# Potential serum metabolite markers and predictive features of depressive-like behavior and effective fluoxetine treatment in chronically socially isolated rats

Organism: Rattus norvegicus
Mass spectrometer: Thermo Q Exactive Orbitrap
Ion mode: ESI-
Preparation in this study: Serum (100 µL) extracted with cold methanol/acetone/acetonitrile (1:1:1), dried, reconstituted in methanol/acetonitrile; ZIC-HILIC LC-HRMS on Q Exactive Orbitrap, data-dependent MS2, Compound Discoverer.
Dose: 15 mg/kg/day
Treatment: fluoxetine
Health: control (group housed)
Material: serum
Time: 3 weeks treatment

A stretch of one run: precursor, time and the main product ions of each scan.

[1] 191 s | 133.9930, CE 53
80.9656 (100); 79.9578 (23); 133.9929 (12)

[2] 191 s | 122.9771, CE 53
79.9577 (100); 122.9771 (24); 94.9818 (23); 106.4621 (11)
78.4982 (11); 61.2763 (9)

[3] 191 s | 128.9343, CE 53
84.9437 (100); 78.9038 (69); 62.9749 (63)

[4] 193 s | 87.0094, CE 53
87.0095 (100); 59.2539 (20)

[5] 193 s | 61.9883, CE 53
61.9882 (100)

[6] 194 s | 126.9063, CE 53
126.9064 (100); 82.9462 (2); 101.5021 (1); 101.2311 (1)
61.8951 (1); 71.1622 (1)

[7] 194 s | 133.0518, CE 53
133.0519 (100); 72.9932 (70); 89.0257 (38); 71.0140 (37)
107.9201 (32)

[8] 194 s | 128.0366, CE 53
121.1690 (100); 91.9726 (88); 79.5015 (84); 89.2983 (83)
111.1576 (82); 56.2918 (77); 87.8577 (73); 54.1870 (67)

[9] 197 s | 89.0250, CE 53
89.0251 (100); 71.0140 (3); 87.0094 (2)

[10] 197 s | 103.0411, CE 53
59.0136 (100); 103.0414 (93); 57.0344 (53); 91.9743 (36)

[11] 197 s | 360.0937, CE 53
61.9882 (100); 91.9732 (44); 91.9780 (36); 149.0911 (32)

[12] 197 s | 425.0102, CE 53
126.9064 (100); 91.9739 (61); 177.6447 (33); 136.3407 (32)
61.1490 (30); 147.6851 (29); 78.6614 (29); 78.7968 (29)
78.6019 (29); 171.1514 (28); 59.6439 (28); 75.5983 (27)

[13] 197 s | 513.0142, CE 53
119.0516 (100); 165.0565 (89); 121.0678 (60); 211.8344 (51)
172.0420 (45); 249.0853 (41); 79.9577 (37); 115.9916 (34)

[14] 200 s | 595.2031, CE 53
297.0973 (100); 121.0671 (88); 269.9506 (60); 118.9343 (59)
56.0849 (45)

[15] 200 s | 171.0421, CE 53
100.0416 (100); 154.1945 (50); 100.9198 (44); 63.9201 (40)

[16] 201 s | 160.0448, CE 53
91.9770 (100); 142.1296 (85); 133.2994 (83); 75.3644 (82)
76.7627 (72); 96.9884 (72); 105.5812 (72); 75.1310 (70)
66.3152 (68)

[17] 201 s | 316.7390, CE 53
126.9062 (100); 316.7385 (58); 188.9231 (38); 201.1433 (32)
169.0329 (28)

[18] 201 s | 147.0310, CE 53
91.9729 (100); 87.0096 (80); 76.0833 (61); 77.9472 (61)

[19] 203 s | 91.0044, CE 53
85.1298 (100); 77.7854 (97); 73.1434 (88); 55.9489 (78)

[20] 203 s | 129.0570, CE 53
91.9759 (100); 51.4031 (88); 97.4347 (80); 92.6048 (79)
54.3457 (75); 67.0653 (73); 53.5023 (65)

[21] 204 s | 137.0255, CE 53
93.0355 (100); 137.0254 (6); 79.9577 (5); 99.9266 (5)
65.0398 (4)

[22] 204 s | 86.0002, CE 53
86.0002 (100); 75.9738 (19); 84.4472 (14); 54.8162 (12)

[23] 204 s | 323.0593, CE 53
213.0930 (100); 323.0598 (63); 121.0310 (38); 91.9720 (24)
79.9578 (19); 106.0434 (17); 59.9848 (14); 261.8817 (13)
151.8620 (13); 80.0873 (13)

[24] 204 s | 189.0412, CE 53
129.0208 (100); 99.0099 (84); 91.9749 (54); 140.9736 (53)
86.0016 (47)

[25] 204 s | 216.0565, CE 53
114.0257 (100); 216.0573 (53); 99.9273 (18); 91.9727 (15)
86.9380 (15); 58.0489 (13)

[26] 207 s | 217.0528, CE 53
93.0354 (100); 137.0257 (32); 96.9610 (4); 65.0396 (3)

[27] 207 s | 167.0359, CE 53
152.0127 (100); 108.0230 (97); 167.0360 (25); 91.9772 (20)

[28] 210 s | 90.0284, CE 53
90.0285 (100); 72.0171 (2); 63.7162 (2); 58.9629 (2)

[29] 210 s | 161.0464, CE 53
87.0094 (100); 99.0462 (94); 161.0469 (85); 143.0358 (45)
59.0138 (41); 71.0505 (41)

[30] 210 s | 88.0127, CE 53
88.0127 (100); 84.7045 (35); 72.9292 (33); 55.3423 (33)
54.9219 (32)

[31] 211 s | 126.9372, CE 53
82.9467 (100)

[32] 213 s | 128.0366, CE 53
128.0367 (100); 82.0303 (3); 84.0461 (1); 91.9751 (1)
125.8693 (1); 59.9220 (1)

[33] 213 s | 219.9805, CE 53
94.0387 (100); 138.0290 (29); 93.0354 (22); 219.9798 (7)
140.0333 (5); 98.9567 (4); 96.0433 (4); 66.0431 (2)

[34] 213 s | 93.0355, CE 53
93.0354 (100); 65.0396 (5)

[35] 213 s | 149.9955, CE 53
93.0355 (100); 147.0357 (12); 122.0010 (11)

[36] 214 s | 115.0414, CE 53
79.2957 (100); 77.5350 (77); 56.5719 (77); 58.3983 (73)

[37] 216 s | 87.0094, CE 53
87.0093 (100); 54.9711 (7); 62.5327 (5)

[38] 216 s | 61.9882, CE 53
61.9883 (100)

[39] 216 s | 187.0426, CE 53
115.0222 (100); 187.0429 (62); 109.2805 (6); 66.0097 (6)
174.3951 (5); 88.8313 (5); 83.7560 (4); 68.7990 (4)
77.4443 (4); 60.5779 (4)

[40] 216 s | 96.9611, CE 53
96.9610 (100); 79.9577 (28); 88.0160 (1)

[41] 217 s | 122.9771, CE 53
79.9577 (100); 122.9772 (28); 94.9818 (20)

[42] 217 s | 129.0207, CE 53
84.9437 (100); 91.9747 (70); 99.0099 (51); 68.9986 (40)
51.8987 (23)

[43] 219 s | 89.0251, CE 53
89.0251 (100); 71.0138 (2); 87.0094 (2)

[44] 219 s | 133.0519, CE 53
133.0519 (100); 91.9724 (47); 71.0137 (26); 91.9778 (25)
78.9912 (24); 117.1180 (22); 71.9753 (19)

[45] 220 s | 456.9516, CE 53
93.0354 (100); 137.0256 (31); 456.9530 (14); 216.9822 (9)
96.9614 (6); 292.0409 (5); 186.2245 (5); 415.6642 (5)
58.9258 (5)

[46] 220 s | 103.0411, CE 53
103.0412 (100); 59.0137 (89); 91.9753 (38); 57.0344 (32)

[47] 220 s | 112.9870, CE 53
68.9957 (100); 54.2109 (15); 55.1337 (14); 65.8886 (13)

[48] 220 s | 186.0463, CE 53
114.0258 (100); 186.0464 (74); 91.9763 (11); 55.9371 (8)

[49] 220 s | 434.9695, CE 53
93.0351 (100); 137.0255 (39); 91.9754 (37); 208.0074 (20)
292.1050 (20); 364.2791 (19); 347.2426 (18); 163.1685 (17)
132.8852 (16)

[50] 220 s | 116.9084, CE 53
73.0296 (100); 99.9269 (40); 61.0303 (9)

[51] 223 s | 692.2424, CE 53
93.0354 (100); 137.0258 (21); 216.9821 (6); 496.4626 (4)
337.7112 (4); 65.0398 (4); 304.2300 (4); 318.2664 (4)
415.0543 (4); 96.9612 (4)

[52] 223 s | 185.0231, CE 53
160.3917 (100); 149.9231 (98); 124.2052 (88); 81.6186 (88)
167.4334 (88); 144.7013 (88); 57.0586 (83); 136.3316 (80)

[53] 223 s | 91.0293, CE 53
91.0295 (100); 84.1911 (26); 57.3834 (25); 63.9166 (23)
51.7367 (22)

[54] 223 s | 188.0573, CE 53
102.0572 (100); 128.0367 (70); 59.0137 (52); 188.0587 (46)
116.0258 (44); 115.0222 (35); 173.1407 (30)

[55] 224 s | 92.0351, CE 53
92.0352 (100); 64.8444 (18); 53.3886 (16); 56.7209 (14)
56.4284 (13)

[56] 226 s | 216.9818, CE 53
94.0387 (100); 138.0289 (31); 93.0354 (28); 137.0258 (3)
96.9613 (3); 65.0396 (2)

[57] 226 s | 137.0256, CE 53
93.0354 (100); 137.0256 (6); 65.0396 (5)

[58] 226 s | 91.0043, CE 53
86.5615 (100); 75.0095 (94)

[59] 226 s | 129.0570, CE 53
129.0574 (100); 115.0131 (98); 72.2520 (98); 97.2505 (94)
126.7084 (89); 125.6728 (89); 75.5060 (85); 124.8101 (85)
60.1058 (79)

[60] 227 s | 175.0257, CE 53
87.0094 (100); 101.9377 (50); 54.4005 (45); 56.1156 (43)
52.2512 (41); 62.8806 (41); 56.5592 (39)

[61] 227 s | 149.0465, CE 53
116.9660 (100); 55.2400 (91); 65.2963 (79)

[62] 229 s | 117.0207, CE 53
73.0297 (100); 99.9270 (51); 55.0187 (14)

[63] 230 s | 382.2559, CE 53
61.9882 (100); 213.1074 (3); 154.1094 (3); 67.0553 (2)

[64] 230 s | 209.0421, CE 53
65.2087 (100); 61.9883 (96); 67.3122 (92)

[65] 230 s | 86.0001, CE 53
86.0001 (100); 78.0259 (24); 80.0590 (22); 65.0636 (21)
54.8983 (19)

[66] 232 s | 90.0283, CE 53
90.0285 (100); 88.0126 (5); 87.8217 (4); 57.8468 (4)
79.8027 (4); 61.1899 (3); 60.5208 (3); 50.2398 (3)
50.5099 (3); 53.4748 (3)

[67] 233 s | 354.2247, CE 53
61.9883 (100)

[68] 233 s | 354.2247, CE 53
61.9883 (100); 91.9736 (8); 241.2081 (8); 290.7353 (7)
204.9163 (7); 130.0417 (7); 178.2161 (6)

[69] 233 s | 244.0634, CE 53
115.0221 (100); 244.0639 (28); 61.9883 (24); 99.9266 (14)
228.7677 (8); 91.8632 (8); 92.0117 (8)

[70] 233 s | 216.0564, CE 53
114.0257 (100); 216.0565 (98); 73.0179 (11); 67.9618 (10)

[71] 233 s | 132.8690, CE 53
132.8691 (100); 66.0038 (29); 106.8530 (25); 62.8888 (23)
59.9588 (21)

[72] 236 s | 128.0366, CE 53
128.0369 (100); 96.2886 (21); 102.8556 (18); 50.3567 (15)
51.1802 (15); 51.8507 (14)

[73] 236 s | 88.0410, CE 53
88.0413 (100); 59.0135 (20); 66.9684 (17)

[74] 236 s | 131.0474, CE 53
88.0411 (100); 91.9764 (63); 126.9235 (58); 93.4920 (51)
68.6964 (48); 51.8243 (46)

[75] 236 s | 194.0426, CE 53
79.9578 (100); 80.9656 (10); 106.9822 (8); 61.9882 (7)
123.1536 (4); 155.8696 (4); 85.0547 (3)

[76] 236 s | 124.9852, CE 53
61.9883 (100); 91.9723 (12); 91.9769 (10); 54.9593 (6)

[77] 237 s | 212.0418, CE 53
91.9756 (100); 172.1084 (94); 101.0824 (86); 51.2886 (69)

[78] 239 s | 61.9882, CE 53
61.9882 (100)

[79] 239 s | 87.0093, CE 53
87.0095 (100); 60.5302 (22); 84.0014 (18)

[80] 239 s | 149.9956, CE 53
149.9954 (100); 91.9731 (73); 91.9778 (69); 107.0385 (68)
106.0067 (59)

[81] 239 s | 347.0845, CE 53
61.9883 (100); 235.1227 (12); 141.5962 (12); 64.3579 (11)
55.9111 (11); 78.1997 (11); 55.5379 (10); 53.8088 (10)
51.8418 (10); 60.3069 (10); 50.6959 (9)

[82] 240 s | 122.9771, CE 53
79.9576 (100); 122.9770 (26); 94.9817 (25); 67.5928 (6)
79.7988 (6); 91.5225 (6); 56.7926 (6)

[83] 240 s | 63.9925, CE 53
63.9926 (100); 63.4547 (1)

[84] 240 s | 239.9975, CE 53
160.0418 (100); 132.0469 (57); 91.9755 (20); 131.0400 (14)
105.0618 (12); 104.9499 (11); 76.9620 (10)

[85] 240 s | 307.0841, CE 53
115.0221 (100); 307.0831 (89); 71.0137 (54); 215.7735 (45)
91.9753 (40)

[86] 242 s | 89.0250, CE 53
89.0251 (100); 71.0137 (3); 87.0093 (2)

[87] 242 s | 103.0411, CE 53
103.0414 (100); 57.0344 (73); 61.9882 (72); 59.0138 (56)
73.0295 (33)

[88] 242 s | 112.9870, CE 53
68.9958 (100); 86.9339 (17); 85.0299 (16); 94.9666 (14)
83.8804 (13); 84.0003 (13); 81.0821 (13); 64.0672 (13)
110.8907 (13); 56.0210 (13); 63.9161 (13); 70.0753 (13)
90.8758 (12); 55.0131 (12)

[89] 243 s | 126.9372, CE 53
82.5272 (100); 123.5281 (84); 87.0735 (74); 69.6771 (68)

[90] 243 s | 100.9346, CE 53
100.9343 (100); 65.0118 (98); 99.0696 (77); 72.9973 (77)

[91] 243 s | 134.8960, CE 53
134.8964 (100); 99.9266 (42); 63.9578 (15)
